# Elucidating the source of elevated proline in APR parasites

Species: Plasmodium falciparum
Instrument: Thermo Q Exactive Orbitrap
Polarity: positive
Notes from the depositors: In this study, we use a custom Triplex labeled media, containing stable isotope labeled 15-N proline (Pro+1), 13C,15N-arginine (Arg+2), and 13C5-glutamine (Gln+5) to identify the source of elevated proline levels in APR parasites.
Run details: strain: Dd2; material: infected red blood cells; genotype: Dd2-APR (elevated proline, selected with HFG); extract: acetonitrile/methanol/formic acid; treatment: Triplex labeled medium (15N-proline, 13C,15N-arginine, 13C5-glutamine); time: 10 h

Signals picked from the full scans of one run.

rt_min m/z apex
8.19 164.930 8.5e5
8.19 268.052 2.6e5
8.19 284.889 2.0e5
8.20 77.038 3.2e5
8.21 132.077 4.5e5
8.22 77.038 2.9e5
8.22 103.593 2.0e5
8.22 104.625 1.8e5
8.22 105.104 8.9e5
8.24 213.091 2.7e5
8.24 118.065 1.2e6
8.24 142.948 8.7e5
8.26 104.136 7.5e5
8.27 103.956 1.0e6
8.27 143.959 5.7e5
8.27 172.957 2.6e5
8.27 132.060 1.9e5
8.27 203.931 1.8e5
8.27 112.018 1.8e5
8.27 154.991 5.7e5
8.27 123.965 5.5e5
8.27 105.954 5.4e5
8.28 209.096 5.6e5
8.28 104.079 5.0e5
8.28 218.139 8.1e5
8.28 255.220 4.2e5
8.28 104.104 3.7e5
8.28 114.066 2.4e5
8.29 121.966 1.2e6
8.29 217.119 1.1e6
8.29 98.512 7.4e5
8.29 104.136 4.6e5
8.29 149.024 4.0e5
8.29 111.020 3.9e5
8.29 161.970 3.6e5
8.29 136.049 1.2e6
8.29 133.074 4.9e5
8.29 142.992 2.6e5
8.29 90.055 7.0e5
8.29 263.147 2.0e5
8.30 141.984 8.9e5
8.30 287.889 7.5e5
8.30 305.900 5.9e5
8.30 328.916 5.0e5
8.30 116.972 2.6e5
8.30 183.989 2.4e5
8.30 145.955 2.4e5
8.30 236.957 2.3e5
8.30 276.897 2.1e5
8.30 370.176 2.0e5
8.30 98.961 1.9e5
8.30 264.873 1.9e5
8.30 299.913 1.8e5
8.30 318.793 1.7e5
8.30 104.095 2.5e5
8.30 125.973 2.1e5
8.31 154.059 1.0e6
8.31 170.033 8.0e5
8.32 343.198 2.1e5
8.33 104.120 2.1e5
8.33 186.981 7.6e5
8.33 253.122 1.8e5
8.34 104.118 1.9e5
8.34 130.159 1.8e5
8.34 104.095 2.3e5
8.34 104.079 2.1e5
8.36 98.512 1.8e5
8.38 160.097 8.1e5
8.38 163.123 3.0e5
8.38 191.067 2.1e5
8.39 146.981 6.8e5
8.39 324.060 2.6e5
8.39 181.989 1.9e5
8.39 112.051 1.7e5
8.41 303.884 3.6e5
8.41 471.797 2.8e5
8.41 494.813 2.8e5
8.45 198.088 3.0e5
8.45 216.064 2.0e5
8.47 255.101 1.3e6
8.47 277.083 5.0e5
8.48 125.987 4.5e5
8.49 118.065 1.1e6
8.49 330.171 3.1e5
8.51 118.065 1.1e6
8.52 276.156 2.3e5
8.52 118.065 1.0e6
8.53 152.036 1.1e6
8.53 146.030 5.3e5
8.54 440.140 1.2e6
8.54 262.129 1.1e6
8.54 77.038 3.3e5
8.54 202.144 1.9e5
8.55 118.065 1.1e6
8.56 73.532 2.0e5
8.56 221.018 1.8e5
8.56 149.024 3.8e5
8.56 83.037 1.8e5
8.56 83.536 1.7e5
8.57 192.062 1.0e6
